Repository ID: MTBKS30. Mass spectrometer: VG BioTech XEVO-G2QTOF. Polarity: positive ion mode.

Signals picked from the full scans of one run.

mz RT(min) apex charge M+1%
295.228 11.21 3.6e2 - -
225.168 11.22 8.7e2 - -
235.180 11.22 4.2e2 - -
245.116 11.22 4.2e2 - -
251.186 11.22 3.2e2 - -
171.153 11.22 4.7e2 - -
207.156 11.22 3.8e2 - -
171.147 11.22 7.1e2 1 14
272.282 11.22 3.9e2 - -
158.120 11.22 3.9e2 - -
254.156 11.22 3.7e2 - -
226.178 11.22 3.4e2 - -
236.145 11.22 5.5e2 - -
143.129 11.22 3.4e2 - -
270.281 11.23 4.0e2 - -
143.125 11.24 5.2e2 - -
200.165 11.24 4.2e2 - -
124.089 11.24 5.7e2 - -
235.177 11.24 3.5e2 - -
158.117 11.25 3.1e2 - -
226.178 11.25 3.5e2 - -
225.163 11.26 3.1e2 - -
339.342 11.26 3.5e2 - -
271.275 11.26 4.8e2 - -
254.159 11.27 3.4e2 - -
149.024 11.27 3.1e2 - -
422.308 11.28 7.6e2 - -
245.118 11.28 4.3e2 - -
279.234 11.28 3.5e2 - -
100.074 11.28 3.2e2 - -
271.278 11.29 3.6e2 - -
281.246 11.29 3.1e2 - -
225.168 11.30 7.4e2 - -
240.158 11.30 7.1e2 - -
271.271 11.30 3.3e2 - -
289.142 11.30 3.2e2 - -
254.154 11.30 4.4e2 - -
130.159 11.30 5.6e2 - -
200.127 11.30 3.0e2 - -
158.121 11.31 3.1e2 - -
124.087 11.31 7.1e2 - -
153.138 11.31 6.6e2 - -
202.180 11.32 4.7e2 - -
207.165 11.32 4.0e2 - -
384.355 11.32 6.5e2 - -
187.125 11.32 3.0e2 - -
271.275 11.33 3.6e2 - -
240.163 11.33 5.7e2 - -
236.144 11.33 4.8e2 - -
245.113 11.34 3.9e2 - -
100.076 11.34 3.6e2 - -
234.963 11.34 3.3e2 - -
240.163 11.35 5.0e2 - -
236.151 11.35 3.3e2 - -
422.302 11.35 6.6e2 - -
225.167 11.35 7.4e2 - -
153.139 11.36 6.0e2 - -
226.179 11.36 3.3e2 - -
184.128 11.36 3.2e2 - -
111.022 11.36 3.6e2 - -
187.128 11.36 3.5e2 - -
207.158 11.36 3.4e2 - -
384.345 11.36 4.0e2 - -
289.139 11.36 3.0e2 - -
143.125 11.37 7.8e2 - -
422.308 11.37 4.9e2 - -
236.148 11.37 4.4e2 - -
245.112 11.37 3.6e2 - -
202.177 11.37 4.1e2 - -
236.965 11.37 3.5e2 - -
171.149 11.37 6.9e2 1 20
338.333 11.37 5.3e2 - -
349.181 11.37 3.8e2 1 24
279.089 11.37 3.2e2 - -
158.117 11.38 3.8e2 - -
142.095 11.38 3.0e2 - -
234.964 11.38 3.8e2 - -
102.074 11.38 3.5e2 - -
240.159 11.38 5.0e2 - -
225.171 11.38 6.1e2 - -
422.300 11.39 4.4e2 - -
143.126 11.39 7.4e2 - -
289.145 11.39 4.6e2 - -
606.300 11.40 4.9e2 - -
254.155 11.41 3.8e2 - -
254.158 11.41 4.6e2 - -
279.097 11.41 3.2e2 - -
365.162 11.41 3.1e2 - -
349.180 11.42 3.6e2 - -
236.140 11.42 3.5e2 - -
149.024 11.42 3.3e2 - -
606.292 11.42 7.3e2 - -
608.303 11.42 6.6e2 - -
202.183 11.42 4.2e2 - -
225.170 11.42 5.4e2 - -
153.134 11.42 4.0e2 - -
422.298 11.45 4.5e2 1 32
289.146 11.45 3.8e2 - -
607.316 11.45 3.2e2 - -
236.963 11.45 3.2e2 - -
240.159 11.45 3.5e2 - -
236.146 11.46 4.5e2 - -
100.075 11.46 3.4e2 - -
143.125 11.46 7.1e2 - -
146.980 11.46 6.0e2 - -
282.295 11.47 5.6e2 - -
202.181 11.47 3.8e2 - -
200.131 11.47 3.4e2 - -
198.150 11.47 3.3e2 - -
200.167 11.47 3.1e2 - -
200.127 11.47 4.2e2 - -
365.176 11.47 3.1e2 - -
338.341 11.48 8.3e2 - -
236.146 11.48 3.6e2 - -
335.197 11.48 3.8e2 - -
284.296 11.48 7.4e2 - -
225.169 11.48 4.7e2 - -
534.316 11.48 3.4e2 - -
254.153 11.48 4.7e2 - -
104.110 11.49 4.0e2 - -
436.346 11.49 3.5e2 - -
282.299 11.49 8.4e2 - -
289.139 11.49 4.3e2 - -
187.125 11.50 4.0e2 - -
202.179 11.50 3.4e2 - -
200.126 11.50 3.4e2 - -
336.329 11.50 6.0e2 - -
167.034 11.50 7.1e2 - -
985.648 11.50 4.1e2 - -
941.610 11.50 4.7e2 - -
158.117 11.50 3.7e2 - -
430.244 11.51 7.9e2 - -
336.325 11.51 7.0e2 - -
236.144 11.51 5.1e2 - -
279.158 11.51 8.8e2 - -
124.086 11.51 6.9e2 - -
367.191 11.51 3.0e2 - -
245.111 11.51 4.4e2 - -
853.548 11.51 4.7e2 - -
897.570 11.51 3.4e2 - -
853.581 11.51 5.3e2 - -
338.346 11.51 5.6e2 - -
431.240 11.52 3.9e2 - -
254.156 11.52 3.3e2 - -
187.126 11.52 3.5e2 - -
897.625 11.52 3.2e2 - -
392.284 11.52 8.5e2 - -
721.483 11.52 4.4e2 - -
810.549 11.52 4.2e2 - -
170.097 11.52 3.7e2 - -
941.640 11.52 3.7e2 - -
490.295 11.52 3.2e2 - -
409.271 11.52 3.7e2 - -
854.572 11.53 5.2e2 - -
124.089 11.53 4.3e2 - -
367.187 11.53 3.2e2 - -
897.588 11.53 7.6e2 - -
942.614 11.53 3.3e2 - -
898.572 11.53 3.2e2 - -
245.115 11.53 6.6e2 - -
853.549 11.53 6.4e2 1 47
338.350 11.53 4.3e2 - -
430.238 11.53 4.3e2 - -
371.310 11.53 3.1e2 - -
898.594 11.54 4.0e2 - -
254.153 11.54 3.3e2 - -
236.142 11.54 4.8e2 - -
810.531 11.54 4.5e2 - -
897.568 11.54 4.0e2 - -
289.140 11.54 5.0e2 - -
225.177 11.54 3.1e2 - -
854.571 11.54 4.6e2 - -
153.134 11.54 4.5e2 - -
429.222 11.54 3.7e2 - -
788.611 11.54 3.5e2 - -
721.476 11.55 7.0e2 - -
167.033 11.55 3.4e2 - -
338.340 11.55 6.8e2 - -
810.547 11.55 4.4e2 - -
766.534 11.55 4.2e2 - -
700.562 11.55 4.1e2 - -
534.313 11.55 3.4e2 - -
146.983 11.55 3.3e2 - -
200.132 11.55 3.2e2 - -
701.561 11.55 3.1e2 - -
897.588 11.55 8.4e2 - -
111.019 11.55 5.2e2 - -
146.976 11.55 3.7e2 - -
677.435 11.55 3.1e2 - -
941.622 11.55 4.3e2 - -
788.600 11.55 3.6e2 - -
854.585 11.55 3.6e2 - -
721.453 11.55 3.3e2 - -
656.522 11.55 3.3e2 - -
853.599 11.56 4.0e2 - -
512.301 11.56 3.7e2 - -
723.491 11.56 3.1e2 - -
589.421 11.56 6.3e2 - -
153.141 11.56 4.5e2 - -
568.481 11.56 3.5e2 1 45
